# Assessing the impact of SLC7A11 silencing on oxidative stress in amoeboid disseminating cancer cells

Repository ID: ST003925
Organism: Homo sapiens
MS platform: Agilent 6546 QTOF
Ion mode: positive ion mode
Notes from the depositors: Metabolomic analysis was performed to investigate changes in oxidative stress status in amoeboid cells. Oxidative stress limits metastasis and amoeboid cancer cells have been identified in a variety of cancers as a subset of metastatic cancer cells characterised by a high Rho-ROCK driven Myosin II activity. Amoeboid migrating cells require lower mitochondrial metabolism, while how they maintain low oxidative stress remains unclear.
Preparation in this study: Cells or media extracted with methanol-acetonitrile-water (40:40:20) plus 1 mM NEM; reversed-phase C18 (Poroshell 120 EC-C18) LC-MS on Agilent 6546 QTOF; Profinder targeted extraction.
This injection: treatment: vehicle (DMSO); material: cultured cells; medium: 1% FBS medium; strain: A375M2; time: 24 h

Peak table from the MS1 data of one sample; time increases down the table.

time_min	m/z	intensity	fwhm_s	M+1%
7.42	265.047	6.9e3	18	-
7.42	186.056	6.9e3	7	-
7.42	138.053	6.8e3	19	-
7.42	765.127	6.6e3	6	-
7.42	605.131	6.5e3	7	-
7.44	352.109	3.5e4	6	18
7.44	524.962	1.6e4	16	16
7.44	493.030	1.4e4	10	15
7.44	354.163	1.0e4	8	-
7.44	256.111	9.9e3	8	-
7.44	101.070	9.8e3	25	-
7.44	385.216	8.6e3	12	-
7.44	112.075	6.2e3	9	-
7.44	219.006	5.8e3	18	-
7.44	121.990	5.7e3	20	-
7.44	284.121	5.4e3	12	-
7.46	497.164	3.3e4	5	20
7.46	243.132	2.1e4	14	-
7.46	529.153	2.0e4	5	35
7.46	300.153	1.3e4	5	-
7.46	232.079	7.6e3	7	-
7.46	700.925	7.5e3	25	-
7.46	237.081	7.5e3	14	-
7.46	262.114	5.5e3	6	-
7.46	515.012	5.5e3	17	-
7.47	721.080	7.4e3	12	-
7.47	545.118	7.4e3	11	-
7.47	234.048	5.6e3	4	-
7.49	199.142	1.5e4	8	-
7.49	153.994	1.4e4	16	-
7.49	172.005	8.0e3	16	-
7.51	218.046	2.1e4	8	17
7.51	200.147	1.1e4	8	-
7.51	624.944	7.6e3	17	-
7.52	160.074	1.4e4	6	-
7.54	169.132	2.6e4	7	-
7.54	122.095	1.7e4	7	-
7.54	271.211	1.4e4	9	21
7.54	126.090	1.2e4	8	-
7.54	148.059	1.2e4	12	-
7.54	113.070	1.0e4	9	-
7.54	418.239	8.1e3	7	-
7.54	198.140	7.5e3	8	-
7.56	198.072	2.1e4	7	-
7.56	181.105	1.6e4	5	-
7.56	328.098	6.6e3	17	-
7.56	106.064	5.7e3	8	-
7.56	127.085	5.7e3	18	-
7.57	583.151	2.6e4	5	-
7.57	225.121	9.3e3	6	-
7.57	185.090	8.7e3	13	-
7.57	374.914	7.8e3	34	-
7.57	589.168	5.7e3	5	-
7.59	286.174	3.1e4	8	15
7.59	402.148	7.0e3	13	-
7.59	269.147	6.9e3	8	-
7.59	530.979	6.3e3	18	-
7.59	346.122	5.9e3	6	-
7.61	419.187	2.9e4	11	32
7.61	154.085	7.0e3	5	-
7.61	302.890	5.4e3	31	-
7.61	140.069	5.4e3	46	-
7.62	216.194	8.0e3	10	-
7.62	270.179	7.1e3	10	-
7.64	198.939	1.8e4	39	23
7.64	434.842	9.3e3	35	-
7.64	239.965	7.4e3	50	-
7.64	384.769	6.5e3	16	55
7.64	102.942	5.6e3	33	-
7.66	102.925	2.4e4	37	-
7.66	252.168	1.8e4	7	-
7.66	180.929	1.3e4	39	-
7.66	266.184	1.3e4	6	16
7.66	495.326	1.1e4	5	-
7.66	470.963	7.8e3	7	-
7.66	258.880	7.5e3	13	-
7.66	303.047	7.5e3	15	-
7.66	430.239	7.3e3	6	-
7.66	392.300	6.3e3	5	-
7.66	137.985	6.3e3	16	-
7.66	212.138	6.1e3	8	-
7.66	243.968	5.7e3	7	-
7.66	521.330	5.5e3	25	-
7.66	118.927	5.4e3	37	-
7.66	292.161	5.3e3	8	-
7.67	448.982	2.4e4	16	-
7.67	428.283	2.2e4	18	31
7.67	319.024	2.0e4	7	-
7.67	246.933	9.4e3	35	-
7.67	110.030	5.6e3	10	-
7.67	136.006	5.6e3	6	-
7.67	768.530	5.4e3	12	43
7.67	450.807	5.3e3	28	-
7.69	218.053	1.4e4	6	-
7.69	298.868	1.2e4	28	-
7.69	136.930	8.8e3	23	-
7.69	429.205	5.3e3	12	-
7.71	198.072	2.7e4	10	14
7.71	214.926	1.4e4	44	-
7.72	428.826	1.9e4	37	-
7.72	497.163	9.5e3	5	-
7.72	218.888	7.9e3	31	-
7.72	168.064	7.9e3	14	-
7.72	440.283	5.3e3	8	-
7.74	153.101	9.9e3	13	-
7.74	498.989	5.5e3	12	-
7.76	186.074	1.4e4	10	-
7.76	196.915	9.3e3	16	-
7.76	200.138	9.1e3	9	-
7.76	252.132	8.5e3	8	-
7.76	109.942	8.3e3	39	-
7.76	252.863	6.5e3	34	-
7.77	236.898	2.9e4	37	-
7.77	418.239	2.1e4	9	23
7.77	271.210	1.2e4	9	-
7.77	374.902	9.4e3	35	-
7.77	140.949	8.2e3	29	-
7.77	210.122	7.4e3	5	-
7.79	116.940	2.3e4	37	-
7.79	117.930	1.0e4	16	-
7.79	325.068	9.6e3	12	-
7.79	118.946	5.7e3	28	-
7.81	116.070	6.3e3	8	-
7.81	668.935	6.2e3	10	-
7.82	169.132	2.9e4	12	-
7.82	279.063	1.4e4	11	-
7.82	477.006	1.2e4	12	-
7.82	630.988	8.2e3	11	-
7.82	309.091	8.2e3	11	-
7.82	176.090	6.5e3	5	-
7.82	429.231	5.8e3	13	-
7.82	122.059	5.5e3	14	-
7.84	455.025	3.2e4	11	18
7.84	167.080	2.8e4	12	14
7.84	503.206	1.7e4	6	29
7.84	120.068	1.2e4	10	-
7.84	444.141	1.1e4	5	-
7.84	492.973	1.1e4	11	-
7.84	266.111	9.7e3	11	-
7.84	519.172	7.7e3	5	-
7.84	439.048	7.6e3	7	-
7.84	652.968	7.6e3	11	-
7.84	525.187	6.1e3	5	-
7.86	379.994	3.2e4	10	14
7.86	122.086	2.3e4	11	-
7.86	336.150	8.9e3	10	-
7.86	417.941	8.2e3	9	-
7.86	369.109	7.6e3	9	-
7.86	165.029	7.4e3	12	-
7.86	282.891	7.0e3	21	-
7.86	234.059	6.0e3	10	-
7.86	120.210	5.4e3	9	-
7.87	465.161	3.2e4	10	21
7.87	210.048	1.6e4	11	-
7.87	487.143	1.2e4	9	24
7.87	102.090	8.8e3	6	-
7.87	345.235	7.4e3	6	-
7.87	104.049	7.1e3	11	-
7.89	289.684	1.2e4	6	58
7.89	242.915	9.8e3	26	-
7.89	449.220	8.8e3	8	25
7.89	126.935	8.1e3	28	-
7.89	364.016	6.7e3	10	-
7.89	396.883	6.6e3	7	-
7.89	604.788	5.9e3	32	-
7.89	423.957	5.8e3	11	-
7.89	610.801	5.4e3	25	-
7.91	112.111	2.3e4	5	8
7.91	200.090	1.8e4	10	16
7.91	188.066	1.4e4	9	-
7.91	401.975	1.4e4	11	-
7.91	321.225	9.8e3	6	-
7.91	610.387	8.4e3	8	36
7.91	469.005	8.2e3	41	-
7.91	376.891	5.9e3	11	-
7.91	610.807	5.8e3	9	-
7.91	456.824	5.5e3	26	-
7.91	385.998	5.4e3	10	-
7.92	121.064	3.2e4	10	-
7.92	149.058	2.7e4	12	-
7.92	217.103	2.5e4	13	-
7.92	107.055	1.8e4	12	-
7.92	166.093	1.4e4	12	-
7.92	117.056	8.7e3	11	-
7.92	245.184	6.2e3	7	-
7.92	262.114	5.4e3	6	-
7.94	121.090	3.2e4	13	-
7.94	108.051	2.7e4	10	-
7.94	104.063	1.3e4	11	-
7.94	101.038	6.9e3	11	-
7.94	148.074	6.6e3	10	-
7.94	600.343	6.4e3	8	-
7.96	423.141	1.3e4	5	-
7.96	453.279	1.1e4	5	-
7.96	160.095	9.1e3	5	-
7.96	116.033	7.7e3	10	-
7.96	691.080	7.1e3	7	-
7.96	244.114	6.9e3	6	-
7.97	258.072	3.1e4	11	-
7.97	456.006	3.0e4	8	13
7.97	483.188	3.0e4	8	26
7.97	242.083	1.7e4	9	-
7.97	609.988	1.6e4	8	-
7.97	418.048	1.3e4	8	40
7.97	440.039	1.2e4	8	-
7.97	435.028	1.0e4	9	34
7.97	675.111	9.9e3	8	-
7.97	631.967	9.7e3	8	-
7.97	499.153	8.7e3	6	-
7.97	653.949	8.0e3	7	-
7.97	647.935	7.8e3	8	-
7.97	420.037	7.2e3	8	-
7.97	156.101	6.6e3	9	-
7.97	113.059	6.5e3	13	-
7.97	867.043	6.0e3	7	-
7.97	256.152	5.9e3	10	-
7.97	505.170	5.8e3	6	-
7.99	441.329	3.0e4	6	33
7.99	128.001	2.4e4	9	-
7.99	174.147	1.1e4	6	-
7.99	360.137	8.8e3	9	-
7.99	477.989	8.3e3	7	-
7.99	357.974	7.7e3	11	-
7.99	341.910	7.0e3	6	-
7.99	136.074	5.8e3	10	-
7.99	343.985	5.7e3	11	-
7.99	410.272	5.6e3	8	-
7.99	326.050	5.6e3	7	-
7.99	512.150	5.5e3	8	-
8.01	471.972	1.6e4	8	19
8.01	299.059	8.8e3	20	-
8.01	462.022	7.2e3	6	-
8.01	184.104	6.2e3	8	-
8.02	255.187	2.2e4	6	-
8.02	653.134	1.7e4	8	-
8.02	129.137	1.3e4	5	-
8.02	150.021	8.1e3	8	-
8.02	261.088	7.2e3	11	-
8.02	184.080	6.7e3	8	-
8.02	155.995	5.9e3	8	-
8.02	137.985	5.8e3	8	-
8.04	211.142	3.2e4	5	-
8.04	124.074	2.5e4	10	-
8.04	768.531	2.4e4	5	-
8.04	224.087	1.4e4	11	-
8.04	353.215	1.3e4	4	-
8.04	328.268	1.2e4	5	-
8.04	465.125	1.0e4	7	-
8.04	182.103	1.0e4	4	-
8.04	529.381	9.3e3	6	29
8.04	153.051	7.6e3	10	-
8.04	495.324	7.1e3	5	-
8.04	385.241	7.0e3	5	-
8.04	200.058	6.9e3	8	-
8.04	696.279	6.9e3	7	-
8.04	521.331	5.8e3	9	-
8.04	246.131	5.7e3	7	-
8.06	477.099	1.6e4	4	30
8.06	653.060	1.3e4	3	-
8.06	320.119	1.1e4	9	-
8.06	669.024	1.0e4	5	-
8.06	684.992	7.3e3	8	-
8.07	276.129	1.1e4	6	-
8.07	254.148	7.3e3	5	-
8.09	904.212	2.2e4	17	51
8.09	433.407	1.6e4	16	-
8.09	510.172	1.1e4	5	-
8.09	1495.328	7.1e3	17	-
8.09	433.551	6.0e3	15	-
8.09	1189.278	5.5e3	15	-
8.11	153.064	1.1e4	16	-
8.11	114.000	8.8e3	16	-
8.11	1385.872	8.4e3	15	105
8.11	1298.889	7.5e3	5	-
8.11	156.010	7.4e3	16	-
8.11	259.036	7.2e3	14	-
8.11	112.020	6.6e3	16	-
8.11	1188.276	6.1e3	15	78
8.11	140.015	5.5e3	15	-
8.11	160.030	5.3e3	15	-
8.12	199.070	2.1e4	10	-
8.12	267.089	1.5e4	16	-
8.12	213.534	7.5e3	20	-
8.12	269.073	7.2e3	16	-
8.12	141.101	5.4e3	4	-
8.12	469.360	5.4e3	10	-
8.12	398.096	5.4e3	17	-
8.12	143.080	5.4e3	8	-
8.14	102.090	2.7e4	10	-
8.14	1063.205	1.7e4	19	-
8.14	360.199	1.3e4	6	25
8.14	277.090	1.0e4	18	-
8.14	458.117	1.0e4	19	-
8.14	471.202	1.0e4	6	-
8.14	561.192	9.7e3	10	-
8.14	354.163	7.5e3	11	-
8.14	250.151	6.6e3	4	-
8.14	1081.172	6.6e3	17	40
8.14	196.115	5.9e3	20	-
8.16	169.096	2.5e4	5	-
8.16	277.116	1.8e4	9	20
8.16	259.105	1.3e4	9	-
8.16	266.184	8.9e3	5	-
8.17	537.181	1.0e4	15	-
8.17	410.096	8.7e3	20	-
8.17	295.072	7.8e3	16	-
8.17	433.717	5.4e3	13	-
8.19	376.114	2.6e4	12	22
8.19	313.082	1.6e4	17	33
8.19	142.031	1.4e4	17	-
8.19	247.072	1.1e4	15	-
8.19	433.507	8.0e3	15	74
8.19	433.580	7.0e3	8	-
8.19	433.907	6.5e3	8	70
8.19	1308.377	6.0e3	13	116
8.19	1317.359	5.7e3	13	90
8.19	1316.862	5.7e3	12	82
8.21	184.041	3.3e4	17	16
8.21	127.061	2.7e4	17	-
8.21	768.531	2.2e4	7	49
8.21	230.046	2.0e4	16	20
8.21	340.093	1.9e4	16	-
8.21	258.088	1.8e4	17	-
8.21	1297.891	1.8e4	9	52
8.21	1513.454	1.6e4	6	125
8.21	128.033	1.5e4	17	-
8.21	185.036	8.2e3	16	-
8.21	115.000	7.1e3	16	-
8.21	129.995	7.0e3	15	-
8.21	433.588	6.0e3	15	87
8.21	188.036	6.0e3	16	-
8.21	1602.927	6.0e3	11	55
8.21	433.952	5.4e3	15	-
8.21	145.059	5.4e3	17	-
8.22	202.051	3.3e4	17	-
8.22	1041.225	3.1e4	18	46
8.22	433.381	2.7e4	15	-
8.22	1473.353	1.8e4	16	66
8.22	259.072	1.5e4	17	-
8.22	866.324	1.5e4	13	52
8.22	129.065	1.4e4	12	-
8.22	433.459	1.1e4	16	46
8.22	433.434	9.1e3	16	-
8.22	1385.368	9.1e3	12	-
8.22	1385.378	7.6e3	11	71
8.22	187.052	7.6e3	16	-
8.22	1386.870	6.2e3	11	-
8.22	257.074	6.1e3	16	-
8.22	1515.477	5.3e3	6	-
8.24	441.328	3.5e4	5	31
8.24	130.049	3.3e4	17	10
8.24	239.083	1.4e4	16	-
8.24	1319.368	1.4e4	16	66
8.24	183.057	1.1e4	9	-
8.24	339.200	7.9e3	9	-
8.24	108.043	7.7e3	17	-
8.24	1601.432	5.5e3	14	119
8.26	212.045	2.0e4	12	-
8.26	1335.336	1.7e4	17	63
8.26	463.190	1.3e4	6	-
8.26	510.172	1.2e4	6	-
8.26	326.075	8.7e3	20	-
8.26	231.042	7.9e3	15	-
8.26	129.073	7.8e3	17	-
8.26	213.067	7.3e3	16	-
8.26	162.021	6.1e3	17	-
8.26	433.619	6.0e3	15	-
8.27	289.064	2.8e4	16	15
8.27	160.041	1.9e4	17	-
8.27	233.057	1.0e4	17	-
8.27	107.059	7.6e3	16	-
8.27	1386.879	6.6e3	9	-
8.27	136.038	6.3e3	16	-
8.27	454.225	6.2e3	6	-
8.27	827.928	6.1e3	7	-
8.27	890.258	5.6e3	9	-
8.27	827.758	5.5e3	8	153
8.27	364.114	5.4e3	10	-
8.29	369.210	2.6e4	8	26
8.29	1511.301	1.1e4	17	79
8.29	433.484	9.1e3	15	43
8.29	438.090	8.3e3	20	37
8.29	418.108	7.8e3	16	-
8.29	181.059	7.5e3	17	-
8.29	709.796	6.5e3	7	-
8.29	1404.845	6.3e3	14	63
8.29	724.504	5.8e3	6	-
8.31	1064.205	8.5e3	8	52
8.31	890.245	8.0e3	5	-
8.31	114.008	7.7e3	17	-
8.31	1065.194	6.8e3	17	-
8.31	353.215	6.0e3	5	-
8.32	521.303	2.7e4	6	32
8.32	1079.172	2.6e4	18	42
8.32	362.756	1.7e4	6	44
8.32	197.988	1.6e4	20	-
8.32	476.208	1.4e4	7	22
8.32	631.069	1.3e4	9	35
8.32	1101.150	1.1e4	7	-
8.32	536.267	1.0e4	4	-
